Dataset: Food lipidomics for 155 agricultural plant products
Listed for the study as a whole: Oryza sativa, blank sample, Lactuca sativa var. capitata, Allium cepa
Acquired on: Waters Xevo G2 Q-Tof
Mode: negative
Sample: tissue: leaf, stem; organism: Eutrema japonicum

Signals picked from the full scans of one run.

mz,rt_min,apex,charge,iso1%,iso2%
320.720,8.78,3.2e2,-,-,-
142.882,8.79,2.4e2,-,-,-
754.440,8.79,3.6e2,-,-,-
139.006,8.80,2.8e2,-,-,-
195.810,8.81,3.9e2,-,-,-
673.479,8.82,1.6e2,-,-,-
197.805,8.83,3.7e2,-,-,-
696.465,8.83,7.0e2,-,-,-
187.941,8.83,2.1e2,-,-,-
755.433,8.84,2.6e2,-,-,-
320.715,8.85,3.3e2,-,-,-
683.467,8.85,2.8e2,-,-,-
119.026,8.85,1.5e2,-,-,-
697.484,8.87,4.5e2,-,-,-
157.934,8.87,2.6e2,-,-,-
756.437,8.87,2.1e2,-,-,-
300.200,8.87,1.8e2,-,-,-
109.040,8.87,5.3e2,-,-,-
694.456,8.87,2.2e2,-,-,-
199.803,8.87,2.2e2,-,-,-
109.043,8.87,4.4e2,-,-,-
758.467,8.87,2.4e2,-,-,-
134.036,8.87,2.2e2,-,-,-
789.402,8.88,1.5e2,-,-,-
732.443,8.89,2.0e2,-,-,-
672.478,8.90,3.7e2,1,40,-
146.969,8.90,1.6e2,-,-,-
243.901,8.90,1.5e2,-,-,-
672.455,8.91,2.2e2,-,-,-
692.448,8.91,4.6e2,-,-,-
320.716,8.91,3.2e2,-,-,-
146.883,8.91,1.4e2,-,-,-
697.475,8.92,6.6e2,1,48,-
671.463,8.92,5.6e2,-,-,-
754.428,8.93,6.1e2,-,-,-
694.454,8.93,2.7e2,-,-,-
199.806,8.93,1.5e2,-,-,-
195.811,8.94,5.1e2,-,-,-
144.881,8.95,3.8e2,-,-,-
123.056,8.95,1.6e2,-,-,-
159.976,8.95,2.6e2,-,-,-
146.964,8.95,2.4e2,-,-,-
142.883,8.95,3.1e2,-,-,-
106.041,8.95,1.6e2,-,-,-
138.021,8.95,1.5e2,-,-,-
122.041,8.95,1.4e2,-,-,-
324.708,8.97,2.3e2,-,-,-
756.455,8.97,2.2e2,-,-,-
696.469,8.97,5.0e2,-,-,-
672.467,8.97,3.0e2,-,-,-
755.429,8.97,1.7e2,-,-,-
199.806,8.99,3.1e2,-,-,-
146.966,8.99,2.4e2,-,-,-
299.199,9.00,6.6e2,-,-,-
101.933,9.00,2.0e2,-,-,-
226.896,9.00,1.7e2,-,-,-
754.435,9.00,4.9e2,-,-,-
130.041,9.00,2.2e2,-,-,-
221.844,9.01,3.5e2,-,-,-
322.720,9.01,2.9e2,-,-,-
121.040,9.01,1.6e2,-,-,-
780.444,9.01,1.6e2,-,-,-
123.058,9.02,1.9e2,-,-,-
137.027,9.02,1.8e2,-,-,-
699.490,9.03,6.8e2,-,-,-
485.280,9.03,2.5e2,-,-,-
219.844,9.03,4.0e2,-,-,-
322.716,9.03,3.5e2,-,-,-
299.203,9.03,6.3e2,-,-,-
197.807,9.03,4.3e2,-,-,-
672.464,9.03,1.9e2,-,-,-
106.042,9.04,2.1e2,-,-,-
781.438,9.04,1.8e2,-,-,-
300.208,9.04,3.4e2,-,-,-
243.899,9.04,2.6e2,-,-,-
759.465,9.04,2.3e2,-,-,-
671.464,9.05,6.5e2,-,-,-
148.049,9.05,2.0e2,-,-,-
673.460,9.05,1.6e2,-,-,-
137.037,9.05,2.5e2,-,-,-
697.472,9.06,4.8e2,-,-,-
102.933,9.06,2.2e2,-,-,-
697.480,9.07,5.2e2,1,50,-
732.445,9.07,3.5e2,-,-,-
119.946,9.07,1.5e2,-,-,-
696.465,9.08,4.6e2,-,-,-
109.044,9.08,3.4e2,-,-,-
134.894,9.08,2.5e2,-,-,-
142.881,9.08,2.2e2,-,-,-
760.485,9.08,1.7e2,-,-,-
945.809,9.08,1.6e2,-,-,-
139.007,9.08,2.1e2,-,-,-
261.893,9.09,1.7e2,-,-,-
159.976,9.09,3.0e2,-,-,-
219.845,9.09,2.7e2,-,-,-
109.039,9.10,4.9e2,-,-,-
754.422,9.10,2.5e2,-,-,-
322.721,9.10,2.8e2,-,-,-
286.759,9.11,1.9e2,-,-,-
195.809,9.12,3.4e2,-,-,-
144.883,9.13,4.4e2,-,-,-
693.458,9.13,3.5e2,-,-,-
698.476,9.13,1.7e2,-,-,-
758.459,9.13,1.7e2,-,-,-
197.809,9.13,4.7e2,-,-,-
142.879,9.13,4.2e2,-,-,-
288.754,9.13,2.2e2,-,-,-
221.842,9.13,2.0e2,-,-,-
320.720,9.13,3.1e2,-,-,-
142.882,9.14,2.6e2,-,-,-
694.449,9.15,3.3e2,-,-,-
107.024,9.15,1.7e2,-,-,-
144.880,9.16,3.7e2,-,-,-
754.431,9.16,3.4e2,-,-,-
344.179,9.16,2.0e2,-,-,-
698.470,9.16,1.5e2,-,-,-
322.719,9.16,4.8e2,-,-,-
324.710,9.16,1.8e2,-,-,-
937.520,9.16,1.5e2,-,-,-
195.815,9.17,2.4e2,-,-,-
142.884,9.18,2.8e2,-,-,-
199.804,9.18,2.0e2,-,-,-
137.031,9.18,1.5e2,-,-,-
324.715,9.18,1.4e2,-,-,-
134.034,9.19,4.4e2,-,-,-
101.938,9.19,2.3e2,-,-,-
780.442,9.19,2.3e2,-,-,-
732.443,9.19,2.1e2,-,-,-
671.460,9.19,4.5e2,-,-,-
221.841,9.19,1.9e2,-,-,-
123.057,9.19,3.6e2,-,-,-
485.283,9.19,1.7e2,-,-,-
197.810,9.20,5.4e2,-,-,-
255.826,9.20,2.1e2,-,-,-
133.043,9.20,1.8e2,-,-,-
755.436,9.20,2.4e2,-,-,-
187.940,9.20,2.3e2,-,-,-
138.020,9.22,1.6e2,-,-,-
672.474,9.22,2.5e2,-,-,-
694.438,9.22,2.4e2,-,-,-
180.861,9.22,1.8e2,-,-,-
320.716,9.23,4.4e2,-,-,-
219.846,9.23,3.5e2,-,-,-
737.441,9.23,4.1e2,-,-,-
231.934,9.23,1.7e2,-,-,-
121.039,9.24,2.2e2,-,-,-
318.712,9.24,1.7e2,-,-,-
197.809,9.24,3.3e2,-,-,-
187.946,9.24,1.7e2,-,-,-
197.814,9.25,2.7e2,-,-,-
199.805,9.25,1.5e2,-,-,-
146.963,9.26,1.5e2,-,-,-
318.722,9.26,2.0e2,-,-,-
199.800,9.27,2.1e2,-,-,-
672.457,9.27,2.0e2,-,-,-
121.042,9.27,2.0e2,-,-,-
106.044,9.27,2.0e2,-,-,-
134.040,9.27,1.8e2,-,-,-
144.881,9.28,4.2e2,-,-,-
322.716,9.29,5.3e2,-,-,-
694.433,9.29,1.4e2,-,-,-
219.848,9.29,4.7e2,-,-,-
181.936,9.30,1.8e2,-,-,-
754.414,9.31,3.0e2,-,-,-
725.516,9.31,1.9e2,-,-,-
146.964,9.32,5.0e2,-,-,-
109.045,9.32,3.7e2,-,-,-
300.210,9.32,2.2e2,-,-,-
694.455,9.32,3.0e2,-,-,-
101.935,9.32,1.7e2,-,-,-
732.443,9.32,2.7e2,-,-,-
299.203,9.33,6.5e2,-,-,-
195.811,9.33,2.7e2,-,-,-
134.895,9.33,2.3e2,-,-,-
699.472,9.34,1.8e2,-,-,-
324.714,9.34,2.8e2,-,-,-
729.407,9.34,1.8e2,-,-,-
144.884,9.35,3.1e2,-,-,-
219.844,9.36,2.4e2,-,-,-
697.480,9.37,5.0e2,-,-,-
322.710,9.37,2.5e2,-,-,-
671.466,9.37,3.4e2,-,-,-
195.808,9.37,2.0e2,-,-,-
221.842,9.37,1.7e2,-,-,-
109.043,9.38,4.3e2,-,-,-
671.455,9.39,4.3e2,-,-,-
261.896,9.39,1.4e2,-,-,-
134.036,9.39,2.1e2,-,-,-
758.466,9.39,1.7e2,-,-,-
778.422,9.39,1.6e2,-,-,-
137.037,9.40,2.6e2,-,-,-
318.716,9.40,1.4e2,-,-,-
158.972,9.40,6.4e2,-,-,-
670.460,9.40,5.2e2,-,-,-
755.434,9.40,2.4e2,-,-,-
760.406,9.40,1.9e2,-,-,-
753.420,9.41,2.3e2,-,-,-
171.951,9.41,2.9e2,-,-,-
159.976,9.41,1.9e2,-,-,-
791.409,9.41,1.8e2,-,-,-
789.403,9.42,6.1e2,-,-,-
142.883,9.42,3.3e2,-,-,-
322.715,9.42,3.2e2,-,-,-
219.850,9.42,2.7e2,-,-,-
201.953,9.42,1.6e2,-,-,-
754.420,9.42,3.9e2,-,-,-
221.842,9.43,3.2e2,-,-,-
180.845,9.43,6.8e2,-,-,-
144.884,9.44,3.7e2,-,-,-
107.027,9.44,1.8e2,-,-,-
698.481,9.44,1.5e2,-,-,-
671.461,9.44,5.7e2,-,-,-
937.537,9.44,1.8e2,-,-,-
159.890,9.44,1.6e2,-,-,-
770.371,9.44,1.4e2,-,-,-
697.464,9.45,3.2e2,-,-,-
187.942,9.45,2.2e2,-,-,-
101.934,9.45,2.1e2,-,-,-
159.975,9.45,1.5e2,-,-,-
754.428,9.46,3.2e2,-,-,-
134.033,9.46,2.0e2,-,-,-
299.205,9.47,5.2e2,-,-,-
219.844,9.47,3.2e2,-,-,-
732.440,9.47,3.2e2,-,-,-
319.229,9.47,1.9e2,-,-,-
755.450,9.47,1.5e2,-,-,-
697.477,9.48,5.4e2,-,-,-
123.054,9.48,5.1e2,-,-,-
201.956,9.48,2.0e2,-,-,-
130.039,9.50,5.6e2,-,-,-
219.847,9.50,1.9e2,-,-,-
694.448,9.50,3.2e2,-,-,-
485.277,9.50,1.9e2,-,-,-
119.946,9.50,1.9e2,-,-,-
322.717,9.51,5.3e2,-,-,-
791.360,9.51,2.0e2,-,-,-
101.930,9.51,1.9e2,-,-,-
754.430,9.51,4.5e2,-,-,-
123.059,9.51,1.4e2,-,-,-
733.451,9.52,1.7e2,-,-,-
146.968,9.53,2.7e2,-,-,-
671.463,9.53,4.3e2,-,-,-
221.844,9.53,1.8e2,-,-,-
148.054,9.53,1.6e2,-,-,-
320.720,9.54,4.3e2,-,-,-
432.620,9.54,1.7e2,-,-,-
134.897,9.54,1.5e2,-,-,-
159.979,9.54,2.8e2,-,-,-
789.406,9.55,1.6e2,-,-,-
693.440,9.56,6.9e2,-,-,-
299.200,9.56,3.7e2,-,-,-
776.415,9.56,1.8e2,-,-,-
755.443,9.56,1.7e2,-,-,-
694.452,9.58,4.1e2,-,-,-
146.875,9.59,2.1e2,-,-,-
142.881,9.59,3.4e2,-,-,-
123.056,9.59,2.0e2,-,-,-
221.840,9.59,3.5e2,-,-,-
109.041,9.60,6.6e2,-,-,-
670.453,9.60,6.5e2,-,-,-
754.419,9.60,3.6e2,-,-,-
159.977,9.60,1.9e2,-,-,-
320.715,9.60,3.2e2,-,-,-
191.022,9.60,2.2e2,-,-,-
231.932,9.60,1.9e2,-,-,-
148.051,9.60,1.7e2,-,-,-
733.437,9.60,1.6e2,-,-,-
693.451,9.61,5.2e2,-,-,-
673.476,9.61,1.6e2,-,-,-
769.425,9.61,1.8e2,-,-,-
144.882,9.63,3.8e2,-,-,-
199.804,9.63,2.0e2,-,-,-
144.879,9.63,3.0e2,-,-,-
181.935,9.64,2.0e2,-,-,-
159.980,9.64,1.9e2,-,-,-
139.008,9.64,1.4e2,-,-,-
300.202,9.65,1.9e2,-,-,-
672.465,9.65,1.9e2,-,-,-
182.840,9.65,1.9e2,-,-,-
758.457,9.65,2.7e2,-,-,-
322.715,9.66,3.9e2,-,-,-
696.476,9.66,5.7e2,-,-,-
693.452,9.66,4.0e2,-,-,-
754.434,9.68,3.1e2,1,68,-
694.447,9.68,2.9e2,-,-,-
737.440,9.68,1.8e2,-,-,-
146.966,9.68,5.3e2,-,-,-
144.878,9.68,3.2e2,-,-,-
299.198,9.69,5.2e2,-,-,-
197.811,9.69,2.7e2,-,-,-
142.883,9.70,2.6e2,-,-,-
692.442,9.71,4.9e2,-,-,-
146.965,9.71,4.4e2,-,-,-
121.040,9.71,2.2e2,-,-,-
159.978,9.71,1.9e2,-,-,-
727.414,9.71,2.2e2,-,-,-
127.053,9.72,2.4e2,-,-,-
109.038,9.72,6.5e2,-,-,-
671.463,9.73,5.4e2,-,-,-
754.425,9.73,4.1e2,-,-,-
320.720,9.73,2.9e2,-,-,-
243.896,9.73,2.1e2,-,-,-
697.476,9.73,5.0e2,-,-,-
144.884,9.73,3.2e2,-,-,-
159.895,9.74,2.4e2,-,-,-
694.449,9.74,3.6e2,-,-,-
812.385,9.74,2.0e2,-,-,-
148.054,9.75,3.0e2,-,-,-
670.453,9.76,7.0e2,-,-,-
142.883,9.76,4.1e2,-,-,-
698.473,9.76,2.8e2,-,-,-
318.721,9.76,1.7e2,-,-,-
299.202,9.76,6.5e2,-,-,-
485.281,9.76,2.2e2,-,-,-
753.398,9.77,2.9e2,-,-,-
694.456,9.78,3.2e2,-,-,-
219.847,9.79,3.7e2,-,-,-
755.430,9.79,1.7e2,-,-,-
144.889,9.79,1.6e2,-,-,-
672.464,9.79,3.9e2,-,-,-
754.438,9.79,2.8e2,-,-,-
182.837,9.79,1.4e2,-,-,-
324.714,9.80,2.5e2,-,-,-
162.892,9.80,2.0e2,-,-,-
692.439,9.81,6.5e2,-,-,-
320.719,9.81,3.6e2,-,-,-
322.716,9.81,3.0e2,-,-,-
299.202,9.83,5.1e2,-,-,-
219.846,9.83,3.0e2,-,-,-
142.883,9.83,2.6e2,-,-,-
756.426,9.84,4.4e2,-,-,-
324.714,9.84,2.1e2,-,-,-
671.456,9.84,3.9e2,-,-,-
698.484,9.84,2.0e2,-,-,-
697.482,9.86,4.9e2,-,-,-
123.056,9.86,2.2e2,-,-,-
320.714,9.86,4.1e2,-,-,-
144.882,9.86,3.4e2,-,-,-
231.936,9.86,2.2e2,-,-,-
197.804,9.87,6.1e2,-,-,-
221.844,9.87,1.5e2,-,-,-
732.443,9.88,3.5e2,-,-,-
697.471,9.88,3.4e2,-,-,-
146.968,9.88,3.3e2,-,-,-
101.937,9.88,2.5e2,-,-,-
199.806,9.88,1.8e2,-,-,-
776.412,9.89,2.1e2,-,-,-
157.929,9.89,1.7e2,-,-,-
754.429,9.90,3.7e2,1,64,-
142.878,9.90,6.2e2,-,-,-
299.206,9.90,4.0e2,-,-,-
195.812,9.91,3.8e2,-,-,-
197.810,9.91,2.9e2,-,-,-
142.886,9.91,1.7e2,-,-,-
177.907,9.92,2.0e2,-,-,-
322.715,9.92,4.1e2,-,-,-
159.977,9.93,1.8e2,-,-,-
146.966,9.93,2.8e2,-,-,-
199.803,9.93,2.1e2,-,-,-
319.226,9.93,2.2e2,-,-,-
142.881,9.93,2.1e2,-,-,-
756.439,9.93,1.7e2,-,-,-
727.405,9.94,2.0e2,-,-,-
694.448,9.94,3.6e2,-,-,-
320.720,9.95,3.8e2,-,-,-
754.429,9.95,3.4e2,-,-,-
698.469,9.95,2.3e2,-,-,-
692.441,9.96,6.0e2,-,-,-
693.446,9.96,5.2e2,-,-,-
144.884,9.96,4.7e2,-,-,-
937.532,9.96,3.0e2,-,-,-
101.935,9.96,2.0e2,-,-,-
187.938,9.96,1.5e2,-,-,-
142.879,9.97,2.5e2,-,-,-
121.041,9.98,1.8e2,-,-,-
696.468,9.98,4.1e2,-,-,-
322.719,9.98,2.7e2,-,-,-
754.417,9.98,3.1e2,-,-,-
299.202,9.99,5.7e2,-,-,-
106.041,9.99,2.9e2,-,-,-
671.467,9.99,4.8e2,-,-,-
197.808,9.99,3.3e2,-,-,-
755.421,9.99,3.2e2,-,-,-
694.450,9.99,1.8e2,-,-,-
142.884,10.01,3.4e2,-,-,-
320.716,10.01,2.6e2,-,-,-
733.446,10.01,1.4e2,-,-,-
758.456,10.02,1.8e2,-,-,-
299.199,10.03,4.5e2,-,-,-
195.814,10.03,3.1e2,-,-,-
187.943,10.03,2.8e2,-,-,-
756.441,10.04,2.5e2,-,-,-
123.056,10.04,2.2e2,-,-,-
776.411,10.04,1.9e2,-,-,-
102.934,10.04,1.6e2,-,-,-
692.432,10.04,5.4e2,-,-,-
195.810,10.04,3.8e2,-,-,-
671.465,10.05,4.1e2,-,-,-
286.752,10.05,1.8e2,-,-,-
142.884,10.05,4.3e2,-,-,-
